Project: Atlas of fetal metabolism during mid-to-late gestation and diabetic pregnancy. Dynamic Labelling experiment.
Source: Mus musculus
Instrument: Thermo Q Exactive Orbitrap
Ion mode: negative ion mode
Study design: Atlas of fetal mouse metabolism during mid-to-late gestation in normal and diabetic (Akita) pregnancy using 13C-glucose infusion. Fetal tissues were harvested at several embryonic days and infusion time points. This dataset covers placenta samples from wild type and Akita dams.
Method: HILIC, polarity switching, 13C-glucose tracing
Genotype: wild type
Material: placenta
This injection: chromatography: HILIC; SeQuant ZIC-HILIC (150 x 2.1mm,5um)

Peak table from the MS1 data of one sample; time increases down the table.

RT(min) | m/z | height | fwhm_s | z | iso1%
15.13 | 351.8888 | 4.7e4 | 43 | - | -
15.13 | 388.8627 | 2.0e4 | 36 | - | -
15.13 | 418.8382 | 1.7e4 | 33 | - | -
15.13 | 437.8565 | 1.6e4 | 29 | - | -
15.13 | 538.8041 | 1.6e4 | 29 | - | -
15.13 | 139.9742 | 1.5e4 | 193 | - | -
15.13 | 541.8064 | 1.4e4 | 16 | - | -
15.13 | 649.7597 | 1.3e4 | 26 | - | -
15.13 | 155.1064 | 1.3e4 | 289 | - | -
15.13 | 160.9481 | 1.3e4 | 50 | - | -
15.18 | 416.8403 | 2.0e5 | 46 | - | -
15.18 | 456.8330 | 1.1e5 | 43 | - | -
15.18 | 628.7678 | 7.6e4 | 39 | - | -
15.18 | 734.7330 | 3.9e4 | 33 | - | -
15.18 | 695.8736 | 2.5e4 | 43 | - | -
15.18 | 558.7999 | 2.3e4 | 36 | - | -
15.18 | 591.7862 | 2.1e4 | 26 | - | -
15.18 | 431.8575 | 1.4e4 | 26 | - | -
15.18 | 605.7833 | 1.4e4 | 13 | - | -
15.18 | 445.8444 | 1.2e4 | 16 | - | -
15.24 | 408.8530 | 1.0e5 | 36 | 1 | 18
15.24 | 840.6970 | 6.9e4 | 39 | - | -
15.24 | 372.8921 | 4.5e4 | 59 | - | -
15.24 | 404.8708 | 3.2e4 | 39 | - | -
15.24 | 478.8561 | 2.7e4 | 46 | - | -
15.24 | 412.8846 | 2.4e4 | 43 | - | -
15.24 | 588.7893 | 2.4e4 | 56 | - | -
15.24 | 774.7261 | 2.0e4 | 29 | - | -
15.24 | 564.7887 | 1.8e4 | 36 | - | -
15.24 | 461.8377 | 1.7e4 | 46 | - | -
15.24 | 647.7714 | 1.5e4 | 23 | - | -
15.24 | 323.8818 | 1.5e4 | 29 | - | -
15.24 | 449.8423 | 1.3e4 | 26 | - | -
15.24 | 637.7772 | 1.2e4 | 26 | - | -
15.29 | 673.7636 | 7.4e4 | 19 | - | -
15.29 | 368.8826 | 5.6e4 | 66 | - | -
15.29 | 668.7617 | 3.8e4 | 39 | - | -
15.29 | 438.8638 | 3.1e4 | 39 | - | -
15.29 | 417.8607 | 3.1e4 | 39 | - | -
15.29 | 555.8035 | 2.6e4 | 36 | - | -
15.29 | 860.6961 | 2.4e4 | 20 | - | -
15.29 | 608.7866 | 2.3e4 | 36 | - | -
15.29 | 91.6368 | 2.3e4 | 36 | - | -
15.29 | 670.7548 | 2.1e4 | 36 | - | -
15.29 | 986.6529 | 1.8e4 | 23 | - | -
15.29 | 858.7115 | 1.7e4 | 36 | - | -
15.29 | 988.6448 | 1.7e4 | 29 | - | -
15.29 | 403.8733 | 1.6e4 | 26 | - | -
15.29 | 207.1379 | 1.5e4 | 222 | - | -
15.29 | 138.0546 | 1.4e4 | 216 | - | -
15.34 | 652.7870 | 2.1e5 | 30 | 1 | 8
15.34 | 958.6704 | 3.9e4 | 23 | - | -
15.34 | 832.7098 | 3.3e4 | 16 | - | -
15.34 | 641.7758 | 2.8e4 | 43 | - | -
15.34 | 103.4105 | 2.6e4 | 20 | - | -
15.34 | 386.8793 | 2.1e4 | 36 | - | -
15.34 | 101.9795 | 1.9e4 | 59 | - | -
15.34 | 853.7012 | 1.6e4 | 16 | - | -
15.40 | 732.0891 | 8.8e4 | 23 | - | -
15.40 | 613.2958 | 7.7e4 | 26 | - | -
15.40 | 686.2743 | 7.5e4 | 26 | 2 | 70
15.40 | 683.4367 | 7.5e4 | 23 | - | -
15.40 | 772.2416 | 5.5e4 | 23 | 2 | 94
15.40 | 595.8158 | 4.9e4 | 30 | - | -
15.40 | 91.6375 | 4.3e4 | 20 | - | -
15.40 | 701.7796 | 3.8e4 | 26 | - | -
15.40 | 719.0921 | 2.9e4 | 16 | - | -
15.40 | 944.3511 | 2.5e4 | 16 | - | -
15.40 | 70.3110 | 2.2e4 | 13 | - | -
15.40 | 825.3916 | 1.9e4 | 13 | - | -
15.40 | 144.1097 | 1.6e4 | 356 | - | -
15.40 | 199.1328 | 1.2e4 | 213 | - | -
15.45 | 860.0437 | 1.6e5 | 23 | - | -
15.45 | 908.7005 | 1.5e5 | 23 | - | -
15.45 | 895.3651 | 1.4e5 | 23 | - | -
15.45 | 758.7511 | 1.4e5 | 30 | - | -
15.45 | 970.6788 | 1.2e5 | 26 | - | -
15.45 | 802.7327 | 1.2e5 | 23 | - | -
15.45 | 983.6683 | 1.1e5 | 23 | 1 | 24
15.45 | 789.4013 | 1.1e5 | 23 | - | -
15.45 | 838.0531 | 1.1e5 | 23 | - | -
15.45 | 754.0797 | 9.8e4 | 23 | - | -
15.45 | 767.4104 | 9.6e4 | 20 | - | -
15.45 | 526.8265 | 9.4e4 | 26 | - | -
15.45 | 864.7153 | 9.3e4 | 30 | - | -
15.45 | 666.2778 | 9.0e4 | 23 | 2 | 65
15.45 | 368.3824 | 8.3e4 | 26 | - | -
15.45 | 633.2925 | 8.0e4 | 23 | 2 | 54
15.45 | 106.0396 | 7.9e4 | 30 | - | -
15.45 | 873.7092 | 7.7e4 | 20 | - | -
15.45 | 966.0077 | 7.3e4 | 16 | - | -
15.45 | 719.2600 | 7.3e4 | 23 | 2 | 86
15.45 | 944.0176 | 7.0e4 | 20 | - | -
15.45 | 696.7678 | 6.9e4 | 20 | - | -
15.45 | 816.2334 | 6.4e4 | 23 | - | -
15.45 | 560.3140 | 6.3e4 | 26 | 2 | 59
15.45 | 739.2566 | 6.1e4 | 23 | 2 | 61
15.45 | 314.8989 | 5.7e4 | 33 | - | -
15.45 | 931.1882 | 5.6e4 | 20 | 2 | 136
15.45 | 825.2242 | 5.3e4 | 23 | - | -
15.45 | 878.2055 | 5.1e4 | 23 | 2 | 116
15.45 | 767.7480 | 5.1e4 | 20 | - | -
15.45 | 860.3777 | 5.0e4 | 16 | - | -
15.45 | 710.2695 | 4.8e4 | 23 | - | -
15.45 | 763.2512 | 4.5e4 | 20 | - | -
15.45 | 803.0662 | 4.4e4 | 16 | - | -
15.45 | 984.1706 | 4.2e4 | 16 | 2 | 65
15.45 | 838.3880 | 3.6e4 | 13 | - | -
15.45 | 931.0212 | 3.6e4 | 16 | - | -
15.45 | 648.1158 | 3.3e4 | 16 | - | -
15.45 | 874.0438 | 3.1e4 | 16 | - | -
15.45 | 909.0300 | 3.1e4 | 16 | - | -
15.45 | 79.8632 | 3.1e4 | 13 | - | -
15.45 | 754.4135 | 3.0e4 | 13 | - | -
15.45 | 955.1821 | 2.9e4 | 16 | - | -
15.45 | 109.9845 | 2.9e4 | 76 | - | -
15.45 | 73.9763 | 2.4e4 | 16 | - | -
15.45 | 76.1981 | 2.4e4 | 16 | - | -
15.45 | 81.9896 | 2.3e4 | 16 | - | -
15.45 | 637.2905 | 2.1e4 | 16 | - | -
15.45 | 156.0111 | 1.7e4 | 342 | - | -
15.45 | 82.0851 | 1.5e4 | 13 | - | -
15.51 | 253.9261 | 1.8e5 | 17 | - | -
15.51 | 383.8876 | 1.7e5 | 23 | - | -
15.51 | 82.9732 | 1.5e5 | 17 | - | -
15.51 | 950.6827 | 1.3e5 | 23 | - | -
15.51 | 293.9188 | 1.3e5 | 17 | - | -
15.51 | 873.3750 | 1.3e5 | 20 | - | -
15.51 | 401.3682 | 1.0e5 | 26 | - | -
15.51 | 134.9716 | 1.0e5 | 23 | - | -
15.51 | 555.8231 | 9.9e4 | 26 | - | -
15.51 | 256.9258 | 9.8e4 | 17 | - | -
15.51 | 348.3863 | 7.8e4 | 30 | 2 | 47
15.51 | 326.9165 | 7.8e4 | 20 | - | -
15.51 | 204.9693 | 6.8e4 | 13 | - | -
15.51 | 100.0002 | 6.8e4 | 20 | - | -
15.51 | 190.9535 | 6.6e4 | 17 | - | -
15.51 | 74.9950 | 6.6e4 | 20 | - | -
15.51 | 227.9467 | 6.3e4 | 17 | - | -
15.51 | 266.9284 | 6.3e4 | 66 | - | -
15.51 | 240.9487 | 6.1e4 | 16 | - | -
15.51 | 124.0001 | 5.9e4 | 20 | - | -
15.51 | 163.9926 | 5.8e4 | 17 | - | -
15.51 | 270.9415 | 5.8e4 | 17 | - | -
15.51 | 895.6992 | 5.6e4 | 16 | - | -
15.51 | 399.8824 | 5.6e4 | 23 | - | -
15.51 | 902.2008 | 5.5e4 | 23 | - | -
15.51 | 580.3103 | 5.3e4 | 26 | - | -
15.51 | 792.2381 | 4.5e4 | 20 | 2 | 69
15.51 | 743.2552 | 4.5e4 | 23 | - | -
15.51 | 306.9207 | 4.5e4 | 59 | - | -
15.51 | 255.9417 | 4.4e4 | 13 | - | -
15.51 | 845.2196 | 4.3e4 | 23 | 2 | 102
15.51 | 131.9664 | 3.7e4 | 13 | - | -
15.51 | 789.7350 | 3.6e4 | 16 | - | -
15.51 | 825.0573 | 3.5e4 | 16 | - | -
15.51 | 182.9873 | 3.5e4 | 30 | - | -
15.51 | 362.8898 | 3.4e4 | 16 | - | -
15.51 | 149.9770 | 3.4e4 | 17 | - | -
15.51 | 896.0338 | 3.1e4 | 13 | - | -
15.51 | 951.1839 | 2.8e4 | 20 | - | -
15.51 | 305.9186 | 2.8e4 | 23 | - | -
15.51 | 484.8487 | 2.7e4 | 23 | - | -
15.51 | 661.4470 | 2.7e4 | 16 | 3 | 87
15.51 | 165.9719 | 2.4e4 | 13 | - | -
15.51 | 208.0967 | 1.6e4 | 332 | - | -
15.56 | 211.9516 | 2.1e5 | 17 | - | -
15.56 | 489.8518 | 1.6e5 | 26 | 1 | 35
15.56 | 187.9540 | 1.3e5 | 17 | - | -
15.56 | 359.8913 | 1.2e5 | 20 | - | -
15.56 | 453.8486 | 1.1e5 | 26 | - | -
15.56 | 200.9561 | 5.7e4 | 27 | - | -
15.56 | 898.2026 | 5.0e4 | 23 | 2 | 70
15.56 | 199.9539 | 4.9e4 | 13 | - | -
15.56 | 140.9824 | 3.8e4 | 13 | - | -
15.56 | 942.6951 | 3.5e4 | 20 | - | -
15.56 | 922.6988 | 3.2e4 | 17 | - | -
15.56 | 205.0058 | 2.9e4 | 13 | - | -
15.56 | 183.0237 | 2.8e4 | 13 | - | -
15.56 | 465.8539 | 2.5e4 | 33 | - | -
15.56 | 527.3279 | 1.9e4 | 13 | - | -
15.56 | 468.8537 | 1.6e4 | 23 | - | -
15.56 | 125.9794 | 1.5e4 | 27 | - | -
15.62 | 384.8927 | 1.6e5 | 17 | - | -
15.62 | 318.9213 | 1.5e5 | 17 | - | -
15.62 | 657.7892 | 9.8e4 | 10 | - | -
15.62 | 392.8790 | 8.4e4 | 14 | - | -
15.62 | 624.8037 | 8.4e4 | 10 | - | -
15.62 | 596.8206 | 8.2e4 | 14 | - | -
15.62 | 710.7720 | 8.1e4 | 13 | - | -
15.62 | 339.8976 | 7.7e4 | 14 | - | -
15.62 | 424.8855 | 7.6e4 | 14 | - | -
15.62 | 730.7680 | 6.9e4 | 10 | - | -
15.62 | 816.7358 | 5.9e4 | 10 | - | -
15.62 | 261.9501 | 5.8e4 | 14 | - | -
15.62 | 252.9495 | 5.2e4 | 14 | - | -
15.62 | 134.9841 | 5.0e4 | 30 | - | -
15.62 | 889.7144 | 4.7e4 | 13 | - | -
15.62 | 783.7492 | 4.7e4 | 13 | - | -
15.62 | 869.7173 | 4.6e4 | 17 | - | -
